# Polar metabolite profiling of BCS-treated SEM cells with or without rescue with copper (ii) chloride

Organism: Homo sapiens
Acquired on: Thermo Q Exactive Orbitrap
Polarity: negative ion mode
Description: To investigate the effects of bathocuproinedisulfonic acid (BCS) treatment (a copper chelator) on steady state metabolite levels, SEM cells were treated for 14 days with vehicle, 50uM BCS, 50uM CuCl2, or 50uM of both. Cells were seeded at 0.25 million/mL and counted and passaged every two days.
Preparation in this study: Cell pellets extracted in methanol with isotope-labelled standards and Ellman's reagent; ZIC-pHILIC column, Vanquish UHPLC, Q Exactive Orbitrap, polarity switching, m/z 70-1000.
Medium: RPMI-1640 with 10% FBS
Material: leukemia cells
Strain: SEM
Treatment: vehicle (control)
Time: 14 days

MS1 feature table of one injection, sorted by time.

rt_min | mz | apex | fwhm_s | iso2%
7.65 | 426.079 | 1.2e5 | 10 | -
7.65 | 365.073 | 1.2e5 | 16 | -
7.65 | 250.145 | 1.1e5 | 30 | -
7.65 | 185.009 | 1.0e5 | 12 | -
7.65 | 197.977 | 1.0e5 | 10 | -
7.65 | 204.088 | 1.0e5 | 13 | -
7.68 | 387.058 | 3.2e5 | 21 | -
7.68 | 784.155 | 3.1e5 | 9 | -
7.68 | 144.030 | 2.5e5 | 43 | -
7.68 | 338.016 | 2.0e5 | 60 | -
7.68 | 185.082 | 1.8e5 | 43 | -
7.68 | 198.954 | 1.7e5 | 27 | -
7.68 | 151.996 | 1.5e5 | 12 | -
7.68 | 752.977 | 1.4e5 | 30 | -
7.68 | 110.025 | 1.3e5 | 22 | -
7.68 | 150.002 | 1.3e5 | 15 | -
7.68 | 366.970 | 1.1e5 | 19 | -
7.68 | 353.018 | 1.0e5 | 9 | -
7.68 | 130.993 | 1.0e5 | 15 | -
7.68 | 226.018 | 1.0e5 | 27 | -
7.69 | 313.057 | 6.7e5 | 13 | -
7.69 | 317.052 | 6.4e5 | 18 | -
7.69 | 249.042 | 2.2e5 | 25 | -
7.70 | 215.020 | 8.8e5 | 22 | -
7.70 | 172.958 | 5.1e5 | 27 | -
7.70 | 135.971 | 2.2e5 | 52 | -
7.70 | 213.982 | 2.1e5 | 58 | -
7.70 | 154.015 | 1.4e5 | 30 | -
7.70 | 236.105 | 1.4e5 | 45 | -
7.70 | 173.082 | 1.3e5 | 24 | -
7.70 | 301.998 | 1.2e5 | 9 | -
7.70 | 357.083 | 1.2e5 | 24 | -
7.70 | 183.041 | 1.1e5 | 12 | -
7.70 | 232.925 | 1.1e5 | 6 | -
7.70 | 118.005 | 1.0e5 | 12 | -
7.70 | 199.991 | 1.0e5 | 22 | -
7.72 | 294.010 | 1.1e5 | 19 | -
7.72 | 325.998 | 1.0e5 | 18 | -
7.72 | 323.062 | 1.0e6 | 22 | -
7.72 | 185.057 | 5.3e5 | 21 | -
7.72 | 297.047 | 3.5e5 | 65 | -
7.72 | 215.067 | 2.3e5 | 18 | -
7.72 | 230.986 | 2.3e5 | 58 | -
7.72 | 154.947 | 2.3e5 | 25 | -
7.72 | 411.955 | 2.3e5 | 15 | -
7.72 | 169.850 | 2.0e5 | 10 | -
7.72 | 201.982 | 1.3e5 | 21 | -
7.72 | 167.852 | 1.3e5 | 7 | -
7.72 | 277.944 | 1.2e5 | 33 | -
7.72 | 343.831 | 1.2e5 | 9 | -
7.72 | 273.073 | 1.1e5 | 26 | -
7.72 | 149.010 | 1.0e5 | 13 | -
7.74 | 371.987 | 1.1e5 | 16 | -
7.75 | 205.035 | 1.5e5 | 27 | -
7.75 | 224.057 | 1.0e5 | 11 | -
7.75 | 151.981 | 1.0e5 | 13 | -
7.75 | 245.043 | 1.0e5 | 7 | -
7.77 | 258.921 | 1.4e5 | 27 | -
7.77 | 216.051 | 1.1e5 | 21 | -
7.79 | 341.833 | 3.3e5 | 9 | -
7.79 | 339.835 | 2.4e5 | 10 | -
7.79 | 316.981 | 1.8e5 | 17 | -
7.80 | 403.061 | 1.9e5 | 21 | -
7.80 | 78.919 | 1.4e5 | 10 | -
7.80 | 394.756 | 1.2e5 | 3 | -
7.80 | 188.039 | 1.1e5 | 7 | -
7.80 | 187.061 | 1.1e5 | 12 | -
7.80 | 192.052 | 1.1e5 | 6 | -
7.80 | 398.967 | 1.0e5 | 12 | -
7.82 | 337.012 | 1.2e6 | 64 | -
7.82 | 297.883 | 4.4e5 | 7 | -
7.82 | 165.019 | 4.3e5 | 53 | -
7.82 | 204.051 | 4.0e5 | 27 | -
7.82 | 531.968 | 3.4e5 | 9 | 51
7.82 | 124.023 | 2.5e5 | 59 | -
7.82 | 323.079 | 2.1e5 | 12 | -
7.82 | 223.029 | 2.1e5 | 40 | -
7.82 | 334.058 | 1.8e5 | 12 | -
7.82 | 262.056 | 1.6e5 | 20 | -
7.82 | 80.917 | 1.4e5 | 12 | -
7.82 | 224.763 | 1.3e5 | 4 | -
7.82 | 153.992 | 1.1e5 | 7 | -
7.85 | 351.074 | 5.1e5 | 10 | -
7.85 | 295.885 | 4.9e5 | 6 | -
7.85 | 343.068 | 3.8e5 | 18 | -
7.85 | 123.902 | 2.0e5 | 12 | -
7.85 | 210.041 | 1.7e5 | 13 | -
7.85 | 350.078 | 1.7e5 | 7 | -
7.85 | 243.486 | 1.2e5 | 8 | -
7.85 | 118.005 | 1.0e5 | 6 | -
7.87 | 344.977 | 5.3e5 | 15 | 10
7.87 | 76.970 | 5.1e5 | 61 | -
7.87 | 363.074 | 2.0e5 | 9 | -
7.87 | 321.083 | 1.8e5 | 21 | -
7.87 | 343.980 | 1.5e5 | 10 | -
7.87 | 159.066 | 1.5e5 | 33 | -
7.87 | 409.079 | 1.4e5 | 10 | -
7.87 | 421.080 | 1.4e5 | 13 | -
7.87 | 440.965 | 1.2e5 | 9 | -
7.89 | 336.075 | 3.2e5 | 10 | -
7.90 | 362.054 | 3.9e5 | 13 | -
7.90 | 131.035 | 3.1e5 | 22 | -
7.90 | 362.986 | 1.9e5 | 6 | -
7.90 | 179.056 | 1.5e5 | 43 | -
7.90 | 253.093 | 1.4e5 | 10 | -
7.90 | 172.025 | 1.0e5 | 21 | -
7.92 | 387.037 | 1.3e5 | 12 | -
7.92 | 270.008 | 9.7e5 | 9 | 6
7.92 | 389.073 | 8.8e5 | 19 | -
7.92 | 407.084 | 3.2e5 | 10 | -
7.92 | 185.112 | 3.1e5 | 58 | -
7.92 | 247.994 | 2.1e5 | 8 | -
7.92 | 361.058 | 1.8e5 | 13 | -
7.92 | 232.046 | 1.1e5 | 15 | -
7.94 | 335.002 | 1.9e5 | 12 | -
7.94 | 434.040 | 1.1e5 | 6 | -
7.95 | 243.051 | 1.0e6 | 9 | -
7.95 | 239.004 | 3.0e5 | 19 | -
7.95 | 249.062 | 2.6e5 | 33 | -
7.95 | 111.020 | 2.1e5 | 10 | -
7.95 | 141.019 | 1.6e5 | 9 | -
7.95 | 135.025 | 1.4e5 | 13 | -
7.95 | 226.013 | 1.2e5 | 7 | -
7.97 | 376.050 | 5.0e5 | 23 | -
7.97 | 266.002 | 1.6e5 | 11 | -
7.97 | 92.928 | 1.5e5 | 9 | -
7.97 | 343.052 | 1.1e5 | 6 | -
7.99 | 323.043 | 1.9e5 | 10 | -
7.99 | 310.003 | 1.3e5 | 10 | -
7.99 | 223.046 | 1.3e5 | 21 | -
7.99 | 283.046 | 1.1e5 | 12 | -
8.00 | 291.053 | 1.7e6 | 6 | -
8.00 | 201.041 | 1.6e6 | 16 | -
8.00 | 165.029 | 1.1e6 | 7 | -
8.00 | 287.052 | 9.4e5 | 9 | -
8.00 | 305.032 | 8.9e5 | 7 | -
8.00 | 132.868 | 8.3e5 | 43 | -
8.00 | 277.037 | 7.5e5 | 13 | -
8.00 | 266.999 | 6.5e5 | 13 | -
8.00 | 309.052 | 4.4e5 | 9 | -
8.00 | 134.865 | 4.3e5 | 12 | -
8.00 | 437.094 | 4.1e5 | 9 | -
8.00 | 162.839 | 3.2e5 | 10 | -
8.00 | 363.038 | 3.1e5 | 10 | -
8.00 | 276.041 | 2.4e5 | 6 | -
8.00 | 247.063 | 2.2e5 | 6 | -
8.00 | 189.021 | 2.2e5 | 9 | -
8.00 | 394.009 | 2.1e5 | 16 | -
8.00 | 558.999 | 2.0e5 | 13 | -
8.00 | 222.062 | 1.9e5 | 9 | -
8.00 | 307.067 | 1.8e5 | 10 | -
8.00 | 389.053 | 1.5e5 | 7 | -
8.00 | 235.170 | 1.5e5 | 51 | -
8.00 | 115.004 | 1.5e5 | 46 | -
8.00 | 243.062 | 1.4e5 | 9 | -
8.00 | 351.036 | 1.4e5 | 16 | -
8.00 | 379.069 | 1.4e5 | 16 | -
8.00 | 338.051 | 1.3e5 | 8 | -
8.00 | 127.021 | 1.2e5 | 6 | -
8.00 | 349.058 | 1.1e5 | 12 | -
8.00 | 589.077 | 1.0e5 | 21 | -
8.00 | 222.981 | 1.0e5 | 7 | -
8.00 | 451.091 | 1.0e5 | 7 | -
8.02 | 369.014 | 8.1e5 | 8 | -
8.02 | 290.057 | 4.0e5 | 7 | -
8.02 | 135.895 | 3.1e5 | 9 | -
8.02 | 162.970 | 2.7e5 | 9 | -
8.02 | 304.036 | 2.4e5 | 7 | -
8.02 | 86.025 | 1.9e5 | 28 | -
8.02 | 431.031 | 1.6e5 | 9 | -
8.02 | 230.067 | 1.6e5 | 9 | -
8.02 | 319.048 | 1.1e5 | 12 | -
8.02 | 264.061 | 1.0e5 | 6 | -
8.04 | 402.992 | 3.9e5 | 10 | -
8.04 | 279.072 | 3.5e5 | 6 | -
8.04 | 578.932 | 2.5e5 | 10 | -
8.04 | 272.054 | 2.4e5 | 12 | -
8.04 | 367.069 | 1.2e5 | 6 | -
8.05 | 229.959 | 4.1e5 | 9 | -
8.05 | 353.053 | 3.2e5 | 13 | -
8.05 | 446.991 | 2.8e5 | 9 | -
8.05 | 374.113 | 2.2e5 | 18 | -
8.05 | 355.069 | 1.8e5 | 16 | -
8.05 | 169.016 | 1.6e5 | 45 | -
8.05 | 562.066 | 1.4e5 | 11 | -
8.05 | 331.053 | 1.1e5 | 6 | -
8.07 | 237.023 | 1.9e5 | 7 | -
8.07 | 349.039 | 1.3e6 | 13 | -
8.07 | 293.069 | 1.1e6 | 6 | -
8.07 | 167.021 | 6.5e5 | 7 | -
8.07 | 160.842 | 3.9e5 | 9 | -
8.07 | 212.003 | 3.9e5 | 12 | -
8.07 | 195.811 | 3.6e5 | 15 | -
8.07 | 268.018 | 3.0e5 | 4 | -
8.07 | 292.072 | 3.0e5 | 6 | -
8.07 | 241.217 | 1.3e5 | 3 | -
8.07 | 248.054 | 1.3e5 | 12 | -
8.07 | 395.169 | 1.3e5 | 40 | -
8.07 | 377.053 | 1.0e5 | 18 | -
8.10 | 371.029 | 1.1e6 | 7 | -
8.10 | 330.076 | 1.1e6 | 10 | -
8.10 | 349.014 | 6.6e5 | 9 | -
8.10 | 197.808 | 6.3e5 | 22 | -
8.10 | 222.999 | 3.7e5 | 4 | -
8.10 | 220.984 | 3.7e5 | 14 | -
8.10 | 449.007 | 3.4e5 | 9 | -
8.10 | 451.023 | 2.7e5 | 6 | -
8.10 | 233.047 | 2.2e5 | 6 | -
8.10 | 375.085 | 2.1e5 | 7 | -
8.10 | 367.100 | 2.0e5 | 9 | -
8.10 | 356.084 | 1.9e5 | 4 | -
8.10 | 258.023 | 1.9e5 | 7 | -
8.10 | 401.124 | 1.4e5 | 10 | -
8.12 | 201.052 | 1.9e6 | 13 | -
8.12 | 351.055 | 1.5e6 | 9 | -
8.12 | 117.019 | 1.0e6 | 7 | -
8.12 | 373.045 | 7.1e5 | 7 | -
8.12 | 459.044 | 3.4e5 | 6 | -
8.12 | 365.084 | 3.0e5 | 9 | -
8.12 | 353.018 | 2.8e5 | 7 | -
8.12 | 365.013 | 2.5e5 | 11 | -
8.12 | 418.996 | 2.5e5 | 7 | -
8.12 | 344.037 | 2.4e5 | 7 | -
8.12 | 396.023 | 1.7e5 | 15 | -
8.12 | 393.981 | 1.7e5 | 4 | -
8.12 | 489.054 | 1.6e5 | 7 | -
8.14 | 305.024 | 3.0e5 | 9 | -
8.15 | 341.018 | 1.3e6 | 8 | -
8.15 | 211.001 | 9.0e5 | 9 | -
8.15 | 353.071 | 6.8e5 | 8 | -
8.15 | 162.970 | 4.9e5 | 13 | -
8.15 | 166.074 | 3.0e5 | 9 | -
8.15 | 355.034 | 2.7e5 | 6 | -
8.15 | 376.128 | 2.5e5 | 9 | -
8.15 | 461.060 | 2.3e5 | 4 | -
8.15 | 230.067 | 2.0e5 | 4 | -
8.15 | 487.031 | 1.9e5 | 10 | -
8.15 | 74.000 | 1.9e5 | 6 | -
8.17 | 313.023 | 1.9e6 | 9 | -
8.17 | 343.034 | 1.8e6 | 7 | -
8.17 | 325.024 | 4.6e5 | 8 | -
8.17 | 391.001 | 4.2e5 | 7 | -
8.17 | 421.012 | 4.0e5 | 7 | -
8.17 | 431.055 | 1.1e5 | 6 | -
8.17 | 301.078 | 1.8e6 | 9 | -
8.17 | 321.045 | 4.4e5 | 10 | -
8.17 | 101.004 | 4.4e5 | 10 | -
8.17 | 381.989 | 3.3e5 | 12 | -
8.17 | 367.029 | 2.8e5 | 9 | -
8.17 | 641.019 | 2.4e5 | 7 | -
8.17 | 339.033 | 2.1e5 | 6 | -
8.17 | 324.002 | 1.9e5 | 19 | -
8.17 | 276.071 | 1.6e5 | 6 | -
8.19 | 312.071 | 1.8e5 | 13 | -
8.20 | 165.096 | 1.8e6 | 15 | -
8.20 | 396.971 | 5.9e5 | 9 | -
8.20 | 378.066 | 3.8e5 | 10 | -
8.20 | 295.013 | 3.3e5 | 7 | -
8.20 | 76.012 | 2.8e5 | 75 | -
8.20 | 564.081 | 1.6e5 | 4 | -
8.21 | 567.049 | 1.8e5 | 7 | -
8.22 | 136.892 | 7.3e5 | 32 | -
8.22 | 192.989 | 5.8e5 | 9 | -
8.22 | 134.271 | 3.3e5 | 7 | -
8.22 | 135.795 | 3.0e5 | 7 | -
8.24 | 101.004 | 7.2e5 | 6 | -
8.24 | 185.009 | 6.7e5 | 9 | -
8.24 | 181.072 | 6.4e5 | 15 | -
8.24 | 161.026 | 6.2e5 | 9 | -
8.24 | 315.057 | 2.7e5 | 4 | -
8.24 | 348.055 | 2.5e5 | 7 | -
8.24 | 124.004 | 2.4e5 | 9 | -
8.24 | 230.986 | 2.2e5 | 6 | -
8.24 | 274.056 | 1.5e5 | 6 | -
8.24 | 301.057 | 1.5e5 | 12 | -
8.24 | 458.041 | 1.3e5 | 9 | -
8.26 | 382.982 | 2.3e5 | 7 | -
8.26 | 643.006 | 1.8e5 | 6 | -
8.27 | 229.035 | 1.8e6 | 8 | -
8.27 | 235.046 | 1.7e6 | 8 | -
8.27 | 263.058 | 1.7e6 | 6 | 7
8.27 | 277.037 | 1.6e6 | 7 | -
8.27 | 331.067 | 1.3e6 | 8 | -
8.27 | 326.073 | 8.0e5 | 10 | -
8.27 | 325.095 | 7.6e5 | 6 | -
8.27 | 257.030 | 7.4e5 | 7 | -
8.27 | 134.865 | 6.7e5 | 16 | -
8.27 | 207.051 | 5.6e5 | 10 | -
8.27 | 262.062 | 4.2e5 | 8 | -
8.27 | 276.041 | 4.2e5 | 8 | -
8.27 | 99.008 | 4.2e5 | 6 | -
8.27 | 73.029 | 3.7e5 | 10 | -
8.27 | 185.969 | 3.7e5 | 9 | -
8.27 | 355.106 | 3.7e5 | 9 | -
8.27 | 249.042 | 3.5e5 | 7 | -
8.27 | 275.041 | 3.3e5 | 9 | -
8.27 | 262.074 | 2.9e5 | 6 | -
8.27 | 141.019 | 2.8e5 | 6 | -
8.27 | 233.047 | 2.8e5 | 4 | -
8.27 | 291.036 | 2.4e5 | 3 | -
8.27 | 458.068 | 2.3e5 | 4 | -
8.27 | 319.995 | 2.2e5 | 8 | -
8.27 | 345.067 | 2.1e5 | 6 | -
8.27 | 324.099 | 2.1e5 | 6 | -
8.27 | 261.042 | 1.8e5 | 4 | -
8.27 | 401.123 | 1.7e5 | 6 | -
8.27 | 230.067 | 1.6e5 | 4 | -
8.27 | 338.974 | 1.6e5 | 4 | -
8.29 | 316.991 | 1.8e6 | 10 | 12
8.29 | 269.014 | 1.2e6 | 7 | -
8.29 | 365.073 | 3.6e5 | 11 | -
8.29 | 268.018 | 3.3e5 | 7 | -
8.29 | 243.051 | 3.3e5 | 6 | -
8.29 | 379.069 | 2.9e5 | 21 | -
8.29 | 512.041 | 2.2e5 | 9 | -
8.29 | 413.038 | 1.8e5 | 6 | -
8.29 | 294.180 | 1.6e5 | 27 | -
8.29 | 219.051 | 1.6e6 | 13 | -
8.29 | 118.051 | 1.4e6 | 15 | -
8.29 | 239.004 | 1.3e6 | 7 | -
8.29 | 71.014 | 1.2e6 | 12 | -
8.29 | 217.049 | 1.2e6 | 9 | -
8.29 | 94.925 | 6.9e5 | 7 | -
8.29 | 199.983 | 6.9e5 | 12 | -
8.29 | 246.057 | 6.3e5 | 7 | -
8.29 | 291.072 | 5.7e5 | 9 | -
8.29 | 189.041 | 3.8e5 | 10 | -
8.29 | 219.046 | 3.7e5 | 10 | -
8.29 | 248.055 | 2.6e5 | 9 | -
8.29 | 534.023 | 2.6e5 | 10 | -
8.29 | 286.003 | 2.3e5 | 6 | -
8.29 | 135.895 | 2.3e5 | 12 | -
8.29 | 247.063 | 2.3e5 | 4 | -
8.29 | 342.980 | 2.2e5 | 8 | -
8.29 | 201.017 | 2.1e5 | 6 | -
8.29 | 330.981 | 2.0e5 | 3 | -
8.29 | 183.007 | 1.7e5 | 6 | -
8.29 | 241.046 | 1.6e5 | 3 | -
8.29 | 395.083 | 1.5e5 | 14 | -
8.29 | 247.026 | 1.4e5 | 6 | -
8.29 | 375.058 | 1.4e5 | 7 | -
8.29 | 233.030 | 1.3e5 | 6 | -
8.29 | 276.017 | 1.2e5 | 4 | -
8.29 | 324.046 | 1.1e5 | 10 | -
8.31 | 259.046 | 9.2e5 | 21 | -
8.31 | 266.999 | 4.1e5 | 6 | -
8.31 | 395.019 | 2.2e5 | 74 | -
8.31 | 395.009 | 2.0e5 | 25 | -
8.31 | 347.062 | 1.6e5 | 25 | -
8.31 | 329.154 | 1.3e5 | 6 | -
8.31 | 283.958 | 1.1e5 | 4 | -
8.32 | 147.030 | 2.0e6 | 10 | -
8.32 | 215.067 | 1.7e6 | 7 | -
8.32 | 99.009 | 1.3e6 | 4 | -
8.32 | 217.035 | 1.1e6 | 7 | -
8.32 | 333.063 | 1.0e6 | 7 | -
8.32 | 290.069 | 7.5e5 | 7 | -
8.32 | 92.928 | 7.2e5 | 9 | -
8.32 | 179.056 | 5.9e5 | 7 | -
8.32 | 226.013 | 5.6e5 | 7 | -
8.32 | 351.094 | 5.3e5 | 6 | -
8.32 | 354.068 | 4.9e5 | 8 | -
8.32 | 196.986 | 4.7e5 | 7 | -
8.32 | 249.062 | 4.0e5 | 18 | -
8.32 | 216.051 | 3.7e5 | 13 | -
8.32 | 135.945 | 3.7e5 | 33 | -
8.32 | 86.025 | 3.6e5 | 16 | -
8.32 | 234.062 | 3.6e5 | 6 | -
8.32 | 205.036 | 3.6e5 | 9 | -
8.32 | 130.015 | 3.3e5 | 7 | -
8.32 | 261.062 | 3.2e5 | 21 | -
8.32 | 289.057 | 3.2e5 | 9 | -
8.32 | 353.090 | 3.2e5 | 9 | -
8.32 | 141.031 | 3.1e5 | 6 | -
8.32 | 305.052 | 3.1e5 | 13 | -
8.32 | 263.041 | 3.1e5 | 18 | -
8.32 | 238.007 | 3.0e5 | 7 | -
8.32 | 212.002 | 2.6e5 | 18 | -
8.32 | 198.022 | 2.5e5 | 9 | -
8.32 | 356.999 | 2.2e5 | 6 | -
8.32 | 83.014 | 2.2e5 | 7 | -
8.32 | 241.036 | 2.2e5 | 15 | -
8.32 | 244.046 | 2.0e5 | 3 | -
8.32 | 320.080 | 2.0e5 | 9 | -
8.32 | 616.089 | 2.0e5 | 12 | -
8.32 | 548.041 | 1.7e5 | 7 | -
8.32 | 427.073 | 1.6e5 | 6 | -
8.32 | 291.084 | 1.6e5 | 6 | -
8.32 | 440.030 | 1.6e5 | 9 | -
8.32 | 124.988 | 1.5e5 | 16 | -
8.32 | 470.115 | 1.5e5 | 4 | -
8.32 | 366.988 | 1.4e5 | 6 | -
8.32 | 387.058 | 1.4e5 | 6 | -
8.32 | 171.997 | 1.4e5 | 13 | -
8.32 | 261.073 | 1.4e5 | 10 | -
8.32 | 323.079 | 1.2e5 | 6 | -
8.32 | 330.919 | 1.2e5 | 3 | -
8.32 | 251.004 | 1.2e5 | 8 | -
8.32 | 293.997 | 1.2e5 | 6 | -
8.32 | 423.096 | 1.0e5 | 12 | -
